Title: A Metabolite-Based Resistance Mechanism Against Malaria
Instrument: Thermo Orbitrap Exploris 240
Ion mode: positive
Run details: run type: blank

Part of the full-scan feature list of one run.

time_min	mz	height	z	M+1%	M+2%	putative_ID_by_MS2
11.17	185.9830	1.3e6	-	-	-
11.29	100.1118	1.3e5	-	-	-	C6H14N+
11.31	88.0754	2.2e5	-	-	-	C4H10NO+
11.32	111.0914	6.4e5	-	-	-	C6H11N2+
11.38	74.0962	5.9e6	-	-	-
11.42	74.0963	5.8e6	-	-	-
11.42	130.1587	4.0e5	-	-	-
11.46	167.0124	3.6e5	-	-	-
11.49	64.0156	1.9e5	-	-	-
11.51	74.0963	5.6e6	-	-	-
11.52	115.1227	2.5e5	-	-	-	C6H15N2+
11.54	74.0963	6.0e6	-	-	-
11.54	111.0914	6.3e5	-	-	-	C6H11N2+
11.72	111.0914	5.9e5	-	-	-	C6H11N2+
11.74	185.9830	1.2e6	-	-	-
11.83	74.0963	5.7e6	-	-	-
11.89	138.0579	9.8e4	-	-	-
11.91	194.1171	3.6e5	-	-	-
11.92	74.0963	5.8e6	-	-	-
11.92	118.0860	3.4e5	-	-	-
11.97	130.1587	4.0e5	-	-	-
12.09	167.0124	4.1e5	-	-	-
12.12	162.0965	9.7e5	-	-	-
12.12	225.1263	1.7e5	-	-	-	C8H21N2O3S+
12.21	74.0962	5.7e6	-	-	-
12.27	130.1587	3.9e5	-	-	-
12.27	194.1171	3.8e5	-	-	-
12.31	111.0914	5.2e5	-	-	-	C6H11N2+
12.34	167.0124	4.2e5	-	-	-
12.41	74.0963	5.4e6	-	-	-
12.43	118.0860	3.1e5	-	-	-
12.44	111.0914	5.3e5	-	-	-	C6H11N2+
12.44	167.0124	4.0e5	-	-	-
12.44	130.1587	4.0e5	-	-	-	C8H20N+
12.47	74.0963	5.6e6	-	-	-
12.57	118.0860	3.4e5	-	-	-
12.61	111.0914	5.3e5	-	-	-	C6H11N2+
12.69	74.0962	5.5e6	-	-	-
12.69	185.9830	1.2e6	-	-	-
12.73	167.0124	4.4e5	-	-	-
12.75	74.0962	5.5e6	-	-	-
12.78	74.0963	5.3e6	-	-	-
12.79	225.1263	2.0e5	-	-	-	C8H21N2O3S+
12.87	76.0391	1.9e5	-	-	-
12.92	74.0962	5.3e6	-	-	-
12.93	113.1071	2.6e5	-	-	-
12.95	171.1488	2.5e5	-	-	-	C9H18N2O [M+H]+
12.98	74.0963	5.1e6	1	0	-
12.99	88.0754	2.1e5	-	-	-	C4H10NO+
13.02	181.1387	1.9e6	-	-	-
13.04	74.0963	5.3e6	-	-	-
13.06	118.0860	3.7e5	-	-	-
13.07	181.1387	5.0e6	-	-	-
13.07	180.1354	2.4e5	-	-	-
13.07	203.1206	1.9e5	-	-	-
13.07	175.1186	8.8e4	-	-	-
13.09	74.0963	5.3e6	-	-	-
13.18	185.9830	1.2e6	-	-	-
13.19	74.0963	5.2e6	-	-	-
13.19	225.1263	2.2e5	-	-	-	C8H21N2O3S+
13.24	74.0962	5.1e6	-	-	-
13.27	125.9860	2.5e5	-	-	-
13.30	167.0124	4.2e5	-	-	-
13.32	74.0963	5.1e6	-	-	-
13.32	185.9830	1.2e6	-	-	-
13.32	194.1171	3.8e5	-	-	-
13.39	153.1326	1.1e6	-	-	-
13.39	136.1061	9.5e4	-	-	-
13.39	263.0821	9.2e4	-	-	-
13.41	74.0962	5.1e6	-	-	-
13.41	118.0860	3.5e5	-	-	-
13.42	103.1227	8.8e4	-	-	-	C5H15N2+
13.47	167.0124	4.2e5	-	-	-
13.48	225.1263	2.2e5	-	-	-	C8H21N2O3S+
13.53	249.0448	1.0e6	-	-	-
13.53	251.0406	8.1e4	-	-	-
13.61	74.0962	5.0e6	-	-	-
13.64	74.0963	5.0e6	1	0	-
13.64	111.0914	4.7e5	-	-	-	C6H11N2+
13.71	74.0963	5.0e6	-	-	-
13.97	74.0962	5.1e6	-	-	-
14.06	74.0963	5.2e6	-	-	-
14.11	74.0962	4.9e6	1	0	-
14.16	194.1171	3.8e5	-	-	-
14.20	74.0962	5.1e6	-	-	-
14.29	74.0962	4.9e6	-	-	-
14.40	185.9830	1.2e6	-	-	-
14.45	111.0914	4.2e5	-	-	-	C6H11N2+
14.46	74.0963	4.9e6	-	-	-
14.52	74.0954	1.6e5	-	-	-
14.55	111.0914	4.4e5	-	-	-	C6H11N2+
14.57	74.0963	4.9e6	-	-	-
14.57	194.1172	3.8e5	-	-	-
14.61	74.0963	5.1e6	-	-	-
14.66	194.1172	3.8e5	-	-	-
14.71	171.1489	2.7e5	-	-	-	C9H18N2O [M+H]+
14.77	74.0963	5.0e6	-	-	-
14.77	194.1172	3.6e5	-	-	-
14.81	74.0963	4.9e6	-	-	-
14.83	194.1171	3.6e5	-	-	-
15.06	167.0125	4.0e5	-	-	-
15.10	74.0962	4.9e6	-	-	-
15.24	74.0962	5.0e6	-	-	-
15.33	111.0914	4.2e5	-	-	-	C6H11N2+
15.41	194.1171	3.8e5	-	-	-
15.43	74.0962	4.9e6	-	-	-
15.44	185.9830	1.8e6	-	-	-
15.44	184.9851	6.9e5	-	-	-
15.53	162.9671	1.1e5	-	-	-
15.53	841.4444	7.7e4	-	-	-
15.55	144.9565	2.5e5	-	-	-
15.55	186.9863	1.1e5	-	-	-
15.60	185.9830	1.8e6	-	-	-
15.61	184.9852	7.2e5	-	-	-
15.70	74.0963	4.9e6	-	-	-
15.73	74.0963	5.0e6	-	-	-
15.73	185.9830	1.8e6	-	-	-
15.77	74.0963	4.7e6	-	-	-
15.80	184.9852	7.5e5	-	-	-
15.92	185.9830	1.8e6	-	-	-
15.99	140.9954	7.7e4	-	-	-
16.04	841.3328	1.3e5	-	-	-
16.06	797.2108	8.6e4	-	-	-
16.07	841.4446	1.0e5	-	-	-
16.10	890.8822	8.3e4	1	22	-
16.13	118.0860	3.6e5	-	-	-
16.15	74.0963	5.1e6	-	-	-
16.16	796.8937	9.0e4	-	-	-
16.16	797.1590	8.5e4	-	-	-
16.18	186.9806	3.4e5	-	-	-
16.19	194.1171	3.7e5	-	-	-
16.19	797.1062	1.1e5	-	-	-
16.19	797.0006	8.8e4	-	-	-
16.23	184.9852	7.9e5	-	-	-
16.24	797.0530	9.1e4	-	-	-
16.32	74.0963	4.9e6	-	-	-
16.33	797.0005	9.2e4	-	-	-
16.36	890.8235	8.7e4	-	-	-
16.36	841.5003	8.5e4	-	-	-
16.52	74.0963	5.2e6	-	-	-
16.52	797.2645	7.6e4	-	-	-
16.56	74.0963	4.9e6	-	-	-
16.59	841.1663	8.0e4	-	-	-
16.61	841.2775	1.0e5	-	-	-
16.64	74.0963	5.2e6	-	-	-
16.70	74.0963	5.1e6	-	-	-
16.70	890.7049	1.0e5	-	-	-
16.76	151.0350	4.1e5	1	14	16
16.78	74.0970	1.4e5	-	-	-
16.83	841.2222	1.1e5	-	-	-
16.84	100.1118	1.6e5	-	-	-	C6H14N+
16.87	890.8816	8.5e4	-	-	-
16.87	797.1056	8.1e4	-	-	-
16.90	74.0967	1.3e5	-	-	-
17.03	194.1172	3.8e5	-	-	-
17.13	74.0963	4.8e6	-	-	-
17.15	799.2639	7.8e4	-	-	-
17.18	841.3896	9.3e4	-	-	-
17.20	841.5005	8.2e4	1	44	56
17.23	74.0963	5.1e6	-	-	-
17.24	841.2217	1.1e5	-	-	-
17.29	74.0963	5.1e6	-	-	-
17.32	797.1591	9.0e4	-	-	-
17.35	190.9791	9.1e4	-	-	-
17.40	74.0963	6.9e6	-	-	-
17.44	194.1173	3.1e5	-	-	-
17.47	74.0963	7.7e6	-	-	-
17.50	74.0963	8.5e6	-	-	-
17.50	194.1172	3.2e5	-	-	-
17.50	88.0754	2.5e5	-	-	-	C4H10NO+
17.54	111.0914	5.7e5	-	-	-	C6H11N2+
17.54	115.1228	5.1e5	-	-	-	C6H15N2+
17.57	74.0963	7.9e6	1	5	-
17.58	113.1071	3.0e5	-	-	-	C6H13N2+
17.58	167.1540	1.1e5	-	-	-
17.64	102.1275	1.7e5	-	-	-	C6H16N+
17.66	74.0963	9.1e6	1	0	-
17.66	88.0755	2.5e5	-	-	-	C4H10NO+
17.69	194.1172	2.5e5	-	-	-
17.78	98.0711	3.2e5	-	-	-	C4H8N3+
17.83	74.0963	4.2e6	-	-	-
17.88	98.0710	2.3e5	-	-	-	C4H8N3+
17.89	74.0963	4.4e6	-	-	-
17.94	87.0915	3.1e5	-	-	-
17.94	85.0758	3.0e5	-	-	-	C4H9N2+
17.94	124.0867	1.0e5	-	-	-
17.95	74.0963	4.8e6	-	-	-
18.01	194.1172	1.3e5	-	-	-
18.03	74.0963	4.4e6	-	-	-
18.11	98.0710	2.3e5	-	-	-
18.12	74.0963	3.6e6	-	-	-
18.15	87.0914	4.8e5	-	-	-	C4H11N2+
18.15	128.1179	2.1e5	-	-	-	C6H14N3+
18.15	126.1023	1.5e5	-	-	-
18.15	124.0867	1.4e5	-	-	-
18.15	101.0707	1.2e5	-	-	-
18.15	112.0867	9.7e4	-	-	-
18.15	131.0812	7.9e4	-	-	-
18.15	103.0863	7.6e4	-	-	-
18.25	74.0963	5.4e6	-	-	-
18.25	194.1172	1.5e5	-	-	-
18.26	102.1275	2.4e5	-	-	-
18.28	74.0963	1.6e7	-	-	-
18.28	111.0915	1.0e6	1	6	-	C6H11N2+
18.28	115.1228	8.9e5	1	6	-	C6H15N2+
18.28	72.0807	3.4e5	-	-	-
18.28	139.1228	2.2e5	1	6	-	C8H15N2+
18.28	116.1068	1.2e5	-	-	-	C6H14NO+
18.28	114.0911	1.1e5	-	-	-	C6H12NO+
18.28	157.1333	1.0e5	-	-	-
18.28	159.1489	9.5e4	-	-	-
18.29	74.0963	1.2e7	-	-	-
18.32	98.0711	2.3e5	-	-	-	C4H8N3+
18.34	85.0758	4.9e5	-	-	-
18.45	194.1172	1.1e5	-	-	-
18.46	74.0963	5.1e6	-	-	-
18.48	85.0758	5.1e5	-	-	-
18.49	74.0963	4.9e6	-	-	-
18.51	74.0963	5.0e6	-	-	-
18.60	74.0963	5.0e6	-	-	-
18.62	74.0963	4.9e6	-	-	-
18.62	98.0711	2.8e5	-	-	-
18.62	124.0867	8.1e4	-	-	-
18.63	85.0758	5.9e5	-	-	-
18.68	76.0391	3.0e5	-	-	-
18.71	124.0867	1.3e5	-	-	-
18.71	128.1180	7.7e4	-	-	-
18.74	76.0391	3.1e5	-	-	-
18.82	98.0710	4.6e5	-	-	-
18.82	124.0867	1.7e5	-	-	-
18.82	87.0914	1.5e5	-	-	-
18.82	131.0813	1.5e5	-	-	-
18.82	110.0710	8.4e4	-	-	-
18.83	60.0443	2.9e5	-	-	-
18.85	74.0963	4.2e6	-	-	-
18.86	194.1172	1.2e5	-	-	-
18.91	74.0963	4.5e6	-	-	-
19.03	85.0758	8.1e5	1	5	-
19.05	76.0391	3.3e5	1	3	-
19.09	74.0963	3.5e6	-	-	-
19.16	74.0963	3.5e6	-	-	-
19.16	98.0710	3.1e5	1	5	-	C4H8N3+
19.16	194.1172	1.1e5	-	-	-
19.20	74.0963	3.5e6	-	-	-
19.23	131.0813	1.3e5	-	-	-	C5H11N2O2+
19.23	87.0914	1.1e5	-	-	-
19.23	128.1180	9.3e4	-	-	-
19.23	81.0445	7.9e4	-	-	-
19.26	110.0710	1.1e5	-	-	-
19.28	98.0710	3.7e5	-	-	-	C4H8N3+
19.28	124.0867	1.8e5	-	-	-
19.33	74.0963	3.4e6	-	-	-
19.39	194.1172	1.2e5	-	-	-
19.40	74.0963	3.2e6	-	-	-
19.42	76.0391	3.4e5	-	-	-
19.48	98.0710	3.3e5	-	-	-	C4H8N3+
19.48	124.0867	1.6e5	-	-	-
19.48	194.1172	1.2e5	-	-	-
19.48	131.0812	1.2e5	-	-	-
19.53	60.0443	4.4e5	-	-	-
19.67	194.1171	1.2e5	-	-	-
19.70	98.0710	5.2e5	-	-	-
19.70	87.0914	3.5e5	-	-	-
19.70	131.0812	2.4e5	-	-	-
19.70	124.0867	2.3e5	-	-	-
19.70	126.1023	1.6e5	-	-	-	C6H12N3+
19.70	110.0710	1.2e5	-	-	-
19.70	81.0445	1.2e5	-	-	-
19.70	86.0791	9.1e4	-	-	-
19.70	103.0863	8.5e4	-	-	-
19.73	74.0963	2.6e6	-	-	-
19.76	194.1172	1.2e5	-	-	-
19.77	60.0443	5.1e5	-	-	-
19.80	85.0758	1.1e6	-	-	-	C4H9N2+
19.80	124.0867	2.3e5	-	-	-
19.84	87.0915	1.0e5	-	-	-
19.85	85.0758	1.2e6	-	-	-	C4H9N2+
19.85	98.0710	3.6e5	-	-	-	C4H8N3+
19.85	131.0813	1.3e5	-	-	-
19.85	110.0710	1.0e5	-	-	-
19.85	81.0445	8.7e4	-	-	-
19.87	194.1172	1.3e5	-	-	-
19.91	85.0758	8.3e5	-	-	-	C4H9N2+
19.91	131.0813	8.6e4	-	-	-
